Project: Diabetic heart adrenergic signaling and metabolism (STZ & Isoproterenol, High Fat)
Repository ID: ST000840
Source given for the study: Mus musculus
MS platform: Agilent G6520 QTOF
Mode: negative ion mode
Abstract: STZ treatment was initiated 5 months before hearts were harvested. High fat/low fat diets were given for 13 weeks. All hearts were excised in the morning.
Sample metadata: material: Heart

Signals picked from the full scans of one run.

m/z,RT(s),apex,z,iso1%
406.161,644,5.7e2,-,-
347.095,645,7.8e2,-,-
316.062,645,5.8e2,-,-
192.069,646,7.3e2,-,-
258.846,646,6.0e2,-,-
461.279,646,5.7e2,-,-
248.973,649,1.1e3,-,-
180.926,649,1.1e3,-,-
193.056,650,6.4e2,-,-
515.281,650,5.9e2,-,-
164.836,651,6.6e2,-,-
208.072,652,6.9e2,-,-
256.235,653,5.7e2,-,-
288.070,654,6.6e2,-,-
472.241,654,6.1e2,-,-
444.139,655,6.9e2,-,-
210.932,656,9.9e2,-,-
177.039,656,6.5e2,-,-
327.026,657,1.1e3,-,-
248.045,658,6.4e2,-,-
470.257,659,7.1e2,-,-
406.158,659,6.5e2,-,-
176.046,660,1.1e3,-,-
233.926,660,8.5e2,-,-
288.911,661,9.9e2,-,-
331.268,661,8.6e2,-,-
339.037,661,7.9e2,-,-
134.970,663,6.0e2,-,-
289.066,664,6.8e2,-,-
271.100,664,6.7e2,-,-
263.006,665,5.7e2,-,-
233.044,667,9.7e2,-,-
489.273,668,7.6e2,-,-
232.998,670,1.2e3,-,-
444.132,670,6.8e2,-,-
691.976,670,6.7e2,-,-
326.033,670,6.6e2,-,-
327.031,671,1.0e3,-,-
211.080,671,8.2e2,-,-
488.267,671,6.7e2,-,-
219.847,671,6.7e2,-,-
361.190,671,6.1e2,-,-
289.068,673,6.2e2,-,-
192.072,674,6.7e2,-,-
472.249,674,6.5e2,-,-
281.252,674,6.2e2,-,-
198.959,674,6.1e2,-,-
174.951,675,6.0e2,-,-
172.833,675,5.9e2,-,-
444.238,675,5.6e2,-,-
198.896,676,5.9e2,-,-
407.281,677,6.1e2,-,-
276.050,678,1.1e3,-,-
195.906,679,6.3e2,-,-
447.272,679,6.1e2,-,-
170.832,679,5.7e2,-,-
470.258,680,8.8e2,-,-
173.957,680,8.3e2,-,-
196.906,680,7.7e2,-,-
180.928,680,6.9e2,-,-
488.273,680,5.6e2,-,-
432.263,681,8.1e2,-,-
255.823,682,6.0e2,-,-
347.089,683,9.9e2,-,-
275.106,684,8.5e2,-,-
198.955,684,7.2e2,-,-
120.041,684,6.2e2,-,-
938.994,685,8.5e2,-,-
304.063,685,5.9e2,-,-
388.134,686,7.9e2,-,-
164.834,686,6.5e2,-,-
470.251,688,8.8e2,-,-
486.254,688,5.9e2,-,-
120.037,689,7.9e2,-,-
232.995,690,8.5e2,-,-
367.243,690,8.2e2,-,-
502.251,690,7.8e2,-,-
939.003,690,5.8e2,-,-
347.091,692,1.2e3,-,-
331.266,692,6.2e2,-,-
445.226,692,5.8e2,-,-
489.282,693,9.9e2,-,-
196.904,693,6.6e2,-,-
285.099,694,8.8e2,-,-
317.095,694,6.5e2,-,-
250.982,695,6.1e2,-,-
329.093,696,8.2e2,-,-
214.915,696,7.8e2,-,-
156.950,696,5.7e2,-,-
461.276,697,1.2e3,-,-
250.980,697,5.8e2,-,-
637.211,698,9.1e2,-,-
529.299,698,7.6e2,-,-
248.046,698,6.8e2,-,-
444.134,698,6.8e2,-,-
389.128,698,6.1e2,-,-
361.190,698,6.1e2,-,-
257.819,698,5.8e2,-,-
501.257,699,6.1e2,-,-
521.112,699,5.9e2,-,-
196.902,700,9.0e2,-,-
636.209,701,9.4e2,-,-
447.270,701,8.6e2,-,-
515.284,701,6.6e2,-,-
517.269,701,6.2e2,-,-
367.240,702,6.6e2,-,-
673.360,702,5.8e2,-,-
581.369,703,6.3e2,-,-
470.260,703,8.7e2,-,-
232.997,703,7.6e2,-,-
289.065,703,7.4e2,-,-
515.277,703,7.0e2,-,-
519.112,704,1.0e3,-,-
472.242,704,5.7e2,-,-
489.276,705,1.0e3,-,-
828.988,705,7.4e2,-,-
285.099,706,7.7e2,-,-
297.822,706,5.9e2,-,-
271.099,707,5.8e2,-,-
421.225,708,1.1e3,-,-
391.286,708,8.7e2,-,-
208.072,708,6.4e2,-,-
177.035,708,5.6e2,-,-
291.100,709,7.0e2,-,-
327.024,710,1.2e3,-,-
388.131,710,8.9e2,-,-
292.890,710,6.8e2,-,-
517.281,710,6.8e2,-,-
327.030,711,1.1e3,-,-
263.006,711,6.4e2,-,-
261.128,711,6.3e2,-,-
661.365,711,5.6e2,-,-
174.060,712,8.0e2,-,-
447.277,712,7.2e2,-,-
531.287,712,6.9e2,-,-
271.102,712,6.2e2,-,-
473.274,712,6.1e2,-,-
470.253,713,1.0e3,-,-
636.215,713,8.7e2,-,-
501.266,713,6.7e2,-,-
232.994,714,9.2e2,-,-
275.105,714,7.3e2,-,-
316.065,714,6.3e2,-,-
155.948,715,6.0e2,-,-
347.090,716,1.2e3,-,-
292.894,716,9.7e2,-,-
336.899,716,6.4e2,-,-
341.034,716,5.8e2,-,-
120.039,717,5.7e2,-,-
248.047,718,5.8e2,-,-
233.045,719,7.1e2,-,-
155.946,721,6.0e2,-,-
256.235,721,5.9e2,-,-
388.133,722,8.9e2,-,-
257.819,722,7.0e2,-,-
673.365,722,6.6e2,-,-
177.900,722,6.0e2,-,-
199.805,723,1.3e3,-,-
248.043,723,7.5e2,-,-
486.253,723,7.4e2,-,-
993.958,723,5.8e2,-,-
488.271,724,6.9e2,-,-
391.287,724,6.8e2,-,-
288.068,725,8.6e2,-,-
329.096,725,6.8e2,-,-
120.040,727,6.1e2,-,-
503.276,728,9.0e2,-,-
404.232,728,6.2e2,-,-
470.258,730,9.8e2,-,-
364.890,731,6.8e2,-,-
416.268,731,6.3e2,-,-
444.137,731,6.3e2,-,-
177.041,731,6.1e2,-,-
435.281,732,6.2e2,-,-
289.067,732,6.2e2,-,-
195.906,733,1.0e3,-,-
138.942,734,8.6e2,-,-
192.070,734,7.5e2,-,-
253.016,734,7.0e2,-,-
317.101,734,5.9e2,-,-
489.275,735,9.2e2,-,-
472.251,735,7.7e2,-,-
291.098,735,6.7e2,-,-
263.005,735,5.8e2,-,-
198.957,737,9.9e2,-,-
503.279,737,7.9e2,-,-
214.914,738,1.2e3,-,-
292.894,738,9.4e2,-,-
470.259,738,8.5e2,-,-
248.972,738,8.1e2,-,-
691.977,738,6.1e2,-,-
255.825,738,5.8e2,-,-
174.955,739,1.1e3,-,-
275.104,739,6.5e2,-,-
208.072,740,6.3e2,-,-
257.923,740,6.0e2,-,-
406.157,740,6.0e2,-,-
463.273,740,5.9e2,-,-
209.934,741,7.4e2,-,-
446.238,741,5.7e2,-,-
339.035,742,1.1e3,-,-
347.094,742,8.9e2,-,-
297.828,742,7.3e2,-,-
461.277,743,1.2e3,-,-
120.039,743,8.7e2,-,-
255.821,743,6.8e2,-,-
331.097,743,6.4e2,-,-
390.254,743,5.8e2,-,-
312.907,744,9.0e2,-,-
214.918,744,8.9e2,-,-
289.065,744,6.7e2,-,-
471.261,744,6.3e2,-,-
250.981,744,6.1e2,-,-
390.126,744,5.8e2,-,-
170.833,745,6.5e2,-,-
617.349,745,5.7e2,-,-
263.007,746,6.3e2,-,-
219.845,747,7.6e2,-,-
164.836,747,5.9e2,-,-
336.897,748,8.2e2,-,-
449.290,748,7.8e2,-,-
472.248,748,6.0e2,-,-
663.351,748,5.7e2,-,-
470.257,749,9.8e2,-,-
444.238,749,6.1e2,-,-
156.947,749,5.6e2,-,-
421.229,750,1.0e3,-,-
102.976,750,5.8e2,-,-
310.905,751,7.1e2,-,-
416.272,753,7.5e2,-,-
938.997,753,7.1e2,-,-
177.039,753,6.8e2,-,-
195.033,753,6.7e2,-,-
474.250,753,5.7e2,-,-
198.954,754,9.4e2,-,-
517.270,754,7.5e2,-,-
253.017,754,5.7e2,-,-
138.942,755,7.2e2,-,-
472.256,755,6.6e2,-,-
233.046,755,6.4e2,-,-
402.140,755,5.9e2,-,-
448.269,755,5.7e2,-,-
489.284,756,1.3e3,-,-
432.268,756,6.6e2,-,-
729.360,756,5.7e2,-,-
405.158,757,1.2e3,-,-
637.208,758,6.1e2,-,-
250.978,758,5.7e2,-,-
326.026,760,6.2e2,-,-
329.093,761,7.3e2,-,-
289.909,761,5.7e2,-,-
421.227,762,1.1e3,-,-
444.245,763,6.1e2,-,-
290.906,763,5.7e2,-,-
465.142,763,5.6e2,-,-
434.296,764,6.6e2,-,-
408.281,764,5.8e2,-,-
174.060,765,1.1e3,-,-
211.082,765,6.9e2,-,-
473.278,766,7.7e2,-,-
475.297,767,6.7e2,-,-
176.981,767,5.9e2,-,-
405.155,768,9.3e2,-,-
513.291,769,8.1e2,-,-
448.275,769,6.4e2,-,-
486.254,771,6.3e2,-,-
211.077,771,5.8e2,-,-
617.353,771,5.7e2,-,-
173.956,772,8.3e2,-,-
828.990,773,8.9e2,-,-
472.251,773,6.5e2,-,-
515.282,774,9.2e2,-,-
331.107,774,6.7e2,-,-
1009.999,774,6.4e2,-,-
444.237,774,5.9e2,-,-
404.234,775,6.3e2,-,-
281.249,775,5.7e2,-,-
327.021,776,9.2e2,-,-
519.111,776,7.4e2,1,45
289.064,776,7.1e2,-,-
268.901,777,7.6e2,-,-
828.997,777,6.3e2,-,-
435.281,778,7.1e2,-,-
176.046,779,1.2e3,-,-
233.045,779,8.2e2,-,-
529.296,779,7.6e2,-,-
312.910,780,8.1e2,-,-
299.821,780,7.4e2,-,-
176.983,780,6.7e2,-,-
289.909,780,6.5e2,-,-
248.976,781,7.5e2,-,-
275.105,781,7.3e2,-,-
156.948,781,5.7e2,-,-
341.035,782,6.3e2,-,-
198.956,783,1.0e3,-,-
432.263,784,7.9e2,-,-
435.288,784,6.5e2,-,-
155.946,785,7.7e2,-,-
390.254,785,7.0e2,-,-
617.345,785,6.9e2,-,-
473.283,786,7.7e2,-,-
488.279,787,8.4e2,-,-
673.364,787,6.9e2,-,-
192.070,787,6.8e2,-,-
405.159,788,1.1e3,-,-
255.823,788,8.7e2,-,-
257.924,788,7.8e2,-,-
170.833,788,7.0e2,-,-
146.029,789,6.6e2,-,-
462.274,789,5.9e2,-,-
449.289,790,8.8e2,-,-
432.262,790,7.0e2,-,-
1019.964,790,5.6e2,-,-
276.052,791,9.6e2,-,-
248.973,791,9.6e2,-,-
177.031,791,7.9e2,-,-
268.901,792,9.6e2,-,-
339.033,793,8.2e2,-,-
172.829,793,6.7e2,-,-
635.357,794,8.2e2,-,-
138.942,794,6.9e2,-,-
1010.006,795,7.8e2,-,-
195.032,795,7.3e2,-,-
257.820,796,7.9e2,-,-
233.046,796,6.8e2,-,-
281.249,796,6.4e2,-,-
435.278,796,6.2e2,-,-
603.961,797,8.6e2,-,-
443.133,798,1.1e3,1,33
488.282,799,8.9e2,-,-
268.903,799,8.0e2,-,-
459.300,799,6.8e2,-,-
263.007,800,7.6e2,-,-
435.283,800,7.4e2,-,-
195.035,800,5.8e2,-,-
513.298,801,7.2e2,-,-
637.344,802,5.7e2,-,-
327.021,803,1.2e3,-,-
132.869,803,1.0e3,-,-
475.300,803,7.4e2,-,-
211.077,803,6.9e2,-,-
250.982,803,6.7e2,-,-
221.844,803,6.5e2,-,-
261.127,803,6.1e2,-,-
491.267,803,6.1e2,-,-
505.267,804,6.0e2,-,-
196.996,804,5.7e2,-,-
290.910,805,6.8e2,-,-
336.899,807,1.1e3,-,-
617.350,808,6.0e2,-,-
501.265,809,1.1e3,-,-
310.900,809,7.5e2,-,-
462.276,809,7.3e2,-,-
607.382,809,6.4e2,-,-
312.907,810,1.1e3,-,-
120.036,810,8.1e2,-,-
259.922,810,6.3e2,-,-
172.832,810,5.7e2,-,-
329.094,811,6.8e2,-,-
938.998,812,8.0e2,-,-
270.900,812,7.3e2,-,-
263.010,812,6.8e2,-,-
156.945,812,6.0e2,-,-
517.277,813,7.1e2,-,-
274.882,814,7.5e2,-,-
253.018,814,6.8e2,-,-
727.361,814,5.9e2,-,-
209.935,815,9.6e2,-,-
513.293,815,6.8e2,-,-
491.267,815,6.7e2,-,-
459.302,815,6.4e2,-,-
161.842,815,5.6e2,-,-
138.940,816,6.9e2,-,-
361.192,816,6.0e2,-,-
289.909,817,6.0e2,-,-
221.844,817,5.6e2,-,-
327.025,819,1.1e3,-,-
463.276,819,9.6e2,-,-
299.819,819,5.7e2,-,-
198.955,820,1.2e3,-,-
339.034,820,8.1e2,-,-
432.259,820,7.2e2,-,-
257.822,820,6.7e2,-,-
211.075,820,5.8e2,-,-
473.282,821,9.2e2,-,-
448.275,821,5.6e2,-,-
248.973,822,8.4e2,-,-
661.371,822,5.8e2,-,-
306.074,823,6.5e2,-,-
617.345,823,5.6e2,-,-
444.240,826,7.3e2,-,-
463.284,826,7.0e2,-,-
155.948,826,6.3e2,-,-
314.908,826,6.2e2,-,-
408.284,827,7.5e2,-,-
637.357,827,7.2e2,-,-
156.944,827,6.6e2,-,-
289.912,828,7.3e2,-,-
276.051,828,6.3e2,-,-
219.846,829,9.9e2,-,-
